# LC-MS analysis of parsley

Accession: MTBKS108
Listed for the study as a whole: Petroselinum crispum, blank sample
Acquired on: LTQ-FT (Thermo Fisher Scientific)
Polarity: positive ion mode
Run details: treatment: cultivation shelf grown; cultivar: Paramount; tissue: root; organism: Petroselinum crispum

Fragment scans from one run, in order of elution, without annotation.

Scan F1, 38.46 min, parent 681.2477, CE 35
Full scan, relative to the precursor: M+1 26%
strong (>30%): 249.1136
medium (5-30%): 363.1403 381.3021 542.0417 543.1612 645.2488 650.5146 659.8147 662.7269 663.4661
weak (<5%): 308.3410 449.0933 512.7977 565.4008

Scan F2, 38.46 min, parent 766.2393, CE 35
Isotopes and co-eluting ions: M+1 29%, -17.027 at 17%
strong (>30%): 392.4836 393.1675 410.8676
medium (5-30%): 231.0541 249.1076 374.7072 375.3553 409.3146 586.8704 591.5347 603.5248 747.1986 748.3494 754.8596

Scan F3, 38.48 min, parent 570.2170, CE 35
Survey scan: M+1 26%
strong (>30%): 355.1312 372.9495
medium (5-30%): 219.0411 271.1612 311.1005 342.9611 408.1981 437.4232 441.2114 483.1760 516.2971 534.7026 551.4516 552.4145

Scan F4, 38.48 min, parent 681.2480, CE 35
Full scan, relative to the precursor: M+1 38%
strong (>30%): 249.1395 381.1320 663.2552
medium (5-30%): 363.0253 380.3085 543.1571 615.2328 650.3859
weak (<5%): 319.2106 525.3084 531.3231 565.0789 599.2250 645.2943

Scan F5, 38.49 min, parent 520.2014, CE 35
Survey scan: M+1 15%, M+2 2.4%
strong (>30%): 340.8101 341.8605 345.2310 503.4208
medium (5-30%): 161.0597 162.0685 203.0784 237.2150 273.0662 323.2073 335.0564 485.1428 486.2415 502.6584

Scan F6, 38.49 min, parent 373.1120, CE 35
strong (>30%): 343.2396 355.1966
medium (5-30%): 211.1339 219.1063 311.2127 325.1100
weak (<5%): 179.1043 197.1071 201.0742 207.1349 299.3704 309.1826 313.3434 329.3297

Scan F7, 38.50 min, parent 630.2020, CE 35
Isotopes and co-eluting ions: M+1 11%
strong (>30%): 247.0931 327.1849 328.2895 444.7037 585.3679 586.1910 611.3627 612.4080
medium (5-30%): 265.0743 453.3070 564.4378 581.8408 593.2341 621.7974

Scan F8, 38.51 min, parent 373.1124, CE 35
strong (>30%): 343.1060 355.2014
medium (5-30%): 207.1943 211.0878 218.9714 313.1163 325.1464
weak (<5%): 137.0545 177.1444 179.0570 200.9290 311.3876 323.1722 329.2944

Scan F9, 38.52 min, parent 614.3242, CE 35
strong (>30%): 260.2210 485.2519 552.3283 569.1580 595.2625 596.3707
medium (5-30%): 248.1515 297.2571 451.3790 482.3154 597.3195 598.3265 603.2413 605.0692

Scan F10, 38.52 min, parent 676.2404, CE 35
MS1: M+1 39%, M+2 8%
strong (>30%): 461.1829 476.4978 490.9121 515.5112 527.2620 545.3042 546.5572 624.2844 626.2812 629.0423 633.3741 658.6068 659.3758
medium (5-30%): 631.3843

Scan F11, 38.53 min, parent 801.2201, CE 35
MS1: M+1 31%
strong (>30%): 301.0309
medium (5-30%): 286.0925
weak (<5%): 258.0946 268.1504 621.0877 687.9667

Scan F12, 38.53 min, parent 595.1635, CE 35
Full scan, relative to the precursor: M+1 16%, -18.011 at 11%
strong (>30%): 433.1537
medium (5-30%): 271.1227 409.1127 457.2958 576.6561 577.3858
weak (<5%): 444.6751 475.2156 529.2122 541.1981 551.4432 559.0575 578.2177 585.2978

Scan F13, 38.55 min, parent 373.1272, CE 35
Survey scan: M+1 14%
strong (>30%): 343.0554 355.2665
medium (5-30%): 179.1344 211.1047 219.1049 313.3015 325.2101
weak (<5%): 137.0991 197.1609 201.0393 327.2446 329.2777 337.2130 363.4094

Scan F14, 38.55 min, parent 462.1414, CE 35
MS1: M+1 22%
strong (>30%): 300.0451
medium (5-30%): 211.0841
weak (<5%): 178.9966 213.0682 282.8048 373.0531 443.1674 444.2576

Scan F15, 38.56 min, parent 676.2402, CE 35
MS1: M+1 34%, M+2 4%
strong (>30%): 572.9619 579.2766 603.7841 633.2840 652.5591 658.6913
medium (5-30%): 272.9215 514.8106 543.1706 545.3294 587.5099 593.9693 639.4023 659.4185

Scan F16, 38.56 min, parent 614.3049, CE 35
strong (>30%): 596.1656
medium (5-30%): 312.2317 398.4152 405.2781 416.3750 445.6619 467.4113 479.9425 482.1188 485.5288 552.3161 555.1500 568.1235 592.4676

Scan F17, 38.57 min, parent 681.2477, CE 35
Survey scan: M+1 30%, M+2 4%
strong (>30%): 249.1419 381.1161
medium (5-30%): 250.2236 363.2017 364.2065 382.2706 543.1536 544.1592 650.1857 651.4666 663.4352 664.4499
weak (<5%): 319.1696 347.0166

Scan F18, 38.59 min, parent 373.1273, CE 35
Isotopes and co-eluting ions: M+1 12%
strong (>30%): 343.2024 355.1603
medium (5-30%): 179.0915 211.0863 219.0649 313.1591 325.2505 354.0599
weak (<5%): 136.9821 200.9517 309.1122 337.2801 363.7008 364.4333

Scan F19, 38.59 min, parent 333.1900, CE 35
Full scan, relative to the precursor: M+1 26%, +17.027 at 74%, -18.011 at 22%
strong (>30%): 279.1785 297.2133 315.0896
medium (5-30%): 127.0068 135.0881 144.9689 162.9654 234.2054 243.1473 249.0787 261.1873
weak (<5%): 201.1540 219.1625 235.1215

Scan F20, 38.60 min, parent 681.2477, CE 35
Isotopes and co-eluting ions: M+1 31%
strong (>30%): 249.1122
medium (5-30%): 250.0918 363.0873 363.7360 380.7244 543.1410 544.2578 650.4030 651.4319 663.5568 664.2277
weak (<5%): 375.0948 382.3779 520.1788

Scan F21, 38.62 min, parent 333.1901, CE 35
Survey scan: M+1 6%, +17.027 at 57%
strong (>30%): 279.1999 297.0240 315.1176
medium (5-30%): 135.1254 144.8880 163.0210 234.1533 249.1207 261.1672
weak (<5%): 126.9732 193.1108 201.1558 219.1375 243.1554

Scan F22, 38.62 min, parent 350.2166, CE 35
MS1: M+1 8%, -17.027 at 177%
strong (>30%): 315.0474 332.3278 333.1972
medium (5-30%): 134.9808 152.8075 189.1555 304.1042 314.3555
weak (<5%): 188.1417 243.2258 269.3228 286.8273 297.3488 313.6949

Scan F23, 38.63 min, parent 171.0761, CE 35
strong (>30%): 89.0410 130.0159 153.0469
medium (5-30%): 124.8720 129.1528 135.0178 142.9052 154.0534 155.9426
weak (<5%): 72.0244 82.9756 109.1404 112.9751 126.0961

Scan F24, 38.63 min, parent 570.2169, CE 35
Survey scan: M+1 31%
strong (>30%): 356.2862 373.2402 438.2289 450.4294 507.4977 552.5711 553.4561
medium (5-30%): 335.1498 343.0348 344.3140 374.1703 527.2917 548.8804 561.3307

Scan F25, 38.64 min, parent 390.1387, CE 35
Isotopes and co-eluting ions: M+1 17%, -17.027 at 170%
strong (>30%): 355.2571 372.1920 372.8961
medium (5-30%): 196.9772 227.2198 312.8812 347.2903 349.3795 353.7717 360.0425 380.7570
weak (<5%): 193.1464 269.2039 273.9959

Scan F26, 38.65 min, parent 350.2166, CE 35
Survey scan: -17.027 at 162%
strong (>30%): 152.8601 314.6960 332.3598 333.2820
medium (5-30%): 135.1069 189.1249 243.3044 287.1332 305.1987 341.8638
weak (<5%): 188.1201 269.1323 314.0053 340.9169

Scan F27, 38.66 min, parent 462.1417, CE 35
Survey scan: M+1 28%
strong (>30%): 300.0601
medium (5-30%): 211.0420 301.0944 303.2234 377.2287 445.2744
weak (<5%): 178.9719 212.0907 213.0870 234.1444 373.1735 444.2422

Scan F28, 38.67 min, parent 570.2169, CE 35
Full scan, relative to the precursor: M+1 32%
strong (>30%): 249.1239 372.9248 374.0982 438.2643 442.1600 531.8472 552.7971 553.5609
medium (5-30%): 355.2142 450.5028 468.3332 526.5277 535.3341 561.2303

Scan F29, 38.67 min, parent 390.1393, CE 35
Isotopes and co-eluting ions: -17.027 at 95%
strong (>30%): 355.3128 373.2628
medium (5-30%): 177.0282 197.1193 234.0554 284.2445 285.2633 341.2847 344.2864 345.3113 353.2417 360.0691 371.2756
weak (<5%): 209.0695

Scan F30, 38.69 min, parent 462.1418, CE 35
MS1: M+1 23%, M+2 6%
strong (>30%): 300.0565
medium (5-30%): 211.0375 301.1091 303.1907 377.2372
weak (<5%): 179.0632 212.0302 213.1320 234.1783 331.0585 373.1826 444.2505 445.2262

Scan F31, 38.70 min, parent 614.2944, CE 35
strong (>30%): 524.5003 594.9635 596.3796
medium (5-30%): 256.1730 442.8977 484.2402 493.5248 531.3058 550.4470 552.6875 563.8243 568.2547 569.4062 595.7580

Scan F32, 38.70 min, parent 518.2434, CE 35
strong (>30%): 162.9731 500.1807
medium (5-30%): 321.2256 324.7318 338.9283 355.2701 389.2571 428.0886 431.4529 472.2790 474.3240 500.9603 509.0364 509.7709

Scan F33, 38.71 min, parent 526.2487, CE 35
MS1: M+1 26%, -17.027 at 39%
strong (>30%): 440.2437 465.3400 508.2868
medium (5-30%): 219.1050 308.2579 339.0892 352.9727 364.2780 397.0658 404.2313 482.2307 490.5643 491.3267 509.2578

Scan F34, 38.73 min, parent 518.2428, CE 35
strong (>30%): 163.1004 500.2055
medium (5-30%): 321.1732 338.0761 338.8739 356.2670 486.1146 500.9210 509.2578
weak (<5%): 206.9723 345.1405 474.0411 482.3052 487.9030

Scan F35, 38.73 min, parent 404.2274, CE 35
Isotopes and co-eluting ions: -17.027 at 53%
strong (>30%): 207.0067 248.9199 386.2564
medium (5-30%): 189.0911 225.0128 231.0367 304.0849 350.3251 367.1477 369.3425 384.1140 387.2691 394.9820 396.2217

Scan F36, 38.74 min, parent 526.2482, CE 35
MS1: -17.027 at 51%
strong (>30%): 219.1355 349.3776 364.3483 440.2780 491.4000 508.3282
medium (5-30%): 338.8960 363.6552 397.0547 453.0728 465.7579 481.0703 482.3710 517.4409

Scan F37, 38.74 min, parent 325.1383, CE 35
strong (>30%): 268.1749 269.1826 307.1461
medium (5-30%): 191.1479
weak (<5%): 212.1684

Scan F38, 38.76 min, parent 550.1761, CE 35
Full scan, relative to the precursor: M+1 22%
strong (>30%): 231.0339 248.8606 302.9108 320.9063 339.0219 389.0807 407.1406 424.9827 532.2778
medium (5-30%): 370.9001 374.0974 478.8597 497.1146 514.3725

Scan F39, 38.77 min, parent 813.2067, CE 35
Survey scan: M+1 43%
strong (>30%): 271.1240 650.9400 651.6102 794.3755
medium (5-30%): 519.2045 615.2424 632.1660 680.0971 692.3335 697.4692 750.5450 770.1128 780.4122 795.3943

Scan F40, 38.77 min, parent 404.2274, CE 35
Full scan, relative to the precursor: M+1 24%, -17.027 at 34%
strong (>30%): 189.1579 206.9597 249.0714 368.1338 369.0805 385.4663 386.2999 394.7550 395.9370
medium (5-30%): 225.0303 340.9051 358.1805 376.2944 387.3095

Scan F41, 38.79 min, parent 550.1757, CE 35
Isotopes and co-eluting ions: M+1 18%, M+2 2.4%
strong (>30%): 230.9240 248.8618 303.0603 321.0613 338.9973 389.0584 407.0609 424.8661
medium (5-30%): 374.1738 388.4220 406.4256 479.0775 497.0172 532.3876

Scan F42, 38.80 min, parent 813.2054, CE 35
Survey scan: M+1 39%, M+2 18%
strong (>30%): 271.1298 519.2830 650.7568 651.4446 681.1450 794.4792 795.3965
medium (5-30%): 433.3154 561.2519 663.2885 681.7452 732.0858 776.7292 799.1166

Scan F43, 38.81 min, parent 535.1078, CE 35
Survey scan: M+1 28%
strong (>30%): 287.1155
medium (5-30%): 449.1912
weak (<5%): 329.1482 516.2513 517.1348

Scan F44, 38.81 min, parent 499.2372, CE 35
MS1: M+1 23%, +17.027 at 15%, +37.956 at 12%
strong (>30%): 482.4941 483.4946
medium (5-30%): 339.2448 354.3921 372.2115 377.3420 378.3336 397.1360 436.6891 443.2862 454.9728 465.5636 471.3966 491.7879

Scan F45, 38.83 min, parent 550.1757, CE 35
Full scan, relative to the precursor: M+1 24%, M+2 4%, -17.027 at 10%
strong (>30%): 231.0484 248.9178 302.9359 320.8767 339.0134 340.0767 389.2165 390.1837 406.9118 408.0164 424.9940 426.0239 430.2005 497.1204

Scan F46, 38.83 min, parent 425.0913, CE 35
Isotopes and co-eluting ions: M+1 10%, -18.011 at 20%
strong (>30%): 202.1174 262.1387 263.1930 389.1141 406.2821 407.2970
medium (5-30%): 231.0752 248.9115 346.0941 361.2382 363.3547 380.3813 404.9652 415.7944

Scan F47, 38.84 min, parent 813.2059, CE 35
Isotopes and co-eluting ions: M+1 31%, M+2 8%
strong (>30%): 271.1317 379.2687 403.0591 433.1475 519.2399 520.4080 548.6766 651.2957 652.3615 663.1589 667.8828 728.3703 795.9639 796.6119

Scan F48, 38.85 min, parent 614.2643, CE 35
strong (>30%): 245.0899 483.3302 485.4036 595.2736 596.4360 597.4400
medium (5-30%): 196.9794 354.2173 433.3599 467.3950 492.8170 569.4594 589.8371 601.3677

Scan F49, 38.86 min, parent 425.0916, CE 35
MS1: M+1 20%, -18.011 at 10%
strong (>30%): 406.4505 407.1128
medium (5-30%): 202.0700 231.1175 262.0674 263.1534 302.8140 335.8334 379.3209 389.0571 408.0271 415.1560 416.1346 416.8880

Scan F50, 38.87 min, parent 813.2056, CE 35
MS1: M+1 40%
strong (>30%): 271.2178 519.1984 651.2781 652.3051 681.2360 796.3002
medium (5-30%): 272.3036 520.1838 572.7894 617.4257 664.2552 771.4319 775.0842 795.3752

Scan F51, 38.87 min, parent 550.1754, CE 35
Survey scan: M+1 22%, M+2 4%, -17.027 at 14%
strong (>30%): 230.9747 248.8603 302.8282 320.9001 339.0267 340.0989 389.0705 390.1467 407.0294 408.1141 424.8973 425.9826 430.1714
medium (5-30%): 304.0477

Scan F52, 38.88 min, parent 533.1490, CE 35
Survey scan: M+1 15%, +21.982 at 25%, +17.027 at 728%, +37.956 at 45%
strong (>30%): 514.6509 515.3815
medium (5-30%): 312.2543 313.1572 356.3000 357.2893 371.3709 400.1929 403.2307 410.4814 412.3907 489.5461 496.5197 502.2089

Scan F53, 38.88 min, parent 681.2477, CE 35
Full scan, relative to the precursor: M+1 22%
strong (>30%): 249.1658 380.8583 542.9883 647.3099
medium (5-30%): 250.0810 363.2889 365.2375 381.7183 433.8936 435.1387 520.4755 581.1622 664.7789 665.5101

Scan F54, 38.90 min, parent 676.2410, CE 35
strong (>30%): 334.3008 507.3779 618.3970 631.3430 652.1801 657.4792 658.3122 661.0634
medium (5-30%): 303.2363 471.3538 491.5637 510.8083 664.5504 667.4930

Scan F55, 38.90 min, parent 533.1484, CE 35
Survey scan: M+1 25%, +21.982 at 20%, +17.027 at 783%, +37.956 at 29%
strong (>30%): 515.0478
medium (5-30%): 303.1832 355.4284 356.3357 357.4020 371.3240 386.1981 387.2387 403.3309 428.4312 443.8664 490.7980 497.3647 516.1602

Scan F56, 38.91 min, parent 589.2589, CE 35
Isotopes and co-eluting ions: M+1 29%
strong (>30%): 249.1441 363.2125 381.0937 543.1199
medium (5-30%): 326.6995 369.1976 380.4689 413.3052 456.4619 457.1337 503.0040 518.3552 570.1016 571.1217

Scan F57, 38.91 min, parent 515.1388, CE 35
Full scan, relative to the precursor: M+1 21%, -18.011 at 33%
strong (>30%): 471.3394 497.1889
medium (5-30%): 306.1233 342.2988 343.2767 399.3779 427.0962 441.0910 453.2760 454.7670 469.2568 479.4024 482.2972 498.2354

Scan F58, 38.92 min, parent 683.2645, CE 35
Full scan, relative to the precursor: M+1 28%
strong (>30%): 249.1180 381.0230 543.1931 665.3668
medium (5-30%): 250.1645 363.0087 433.8005 435.0259 459.1105 520.9449 545.3378 647.2904 652.4699 664.3669

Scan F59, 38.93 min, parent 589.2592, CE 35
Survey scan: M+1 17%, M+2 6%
strong (>30%): 249.0761 380.9272 543.1848
medium (5-30%): 363.1470 412.9126 456.2565 457.2786 503.0982 518.2901 570.2418 571.3138
weak (<5%): 380.2001 545.3494 558.6088

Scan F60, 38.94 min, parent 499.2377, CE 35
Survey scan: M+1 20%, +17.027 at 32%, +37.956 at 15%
strong (>30%): 335.1974 481.3197
medium (5-30%): 337.2865 339.0507 412.2482 463.3359
weak (<5%): 160.9832 319.1751 321.3008 323.0302 333.2972 418.1260 437.3230 455.2256
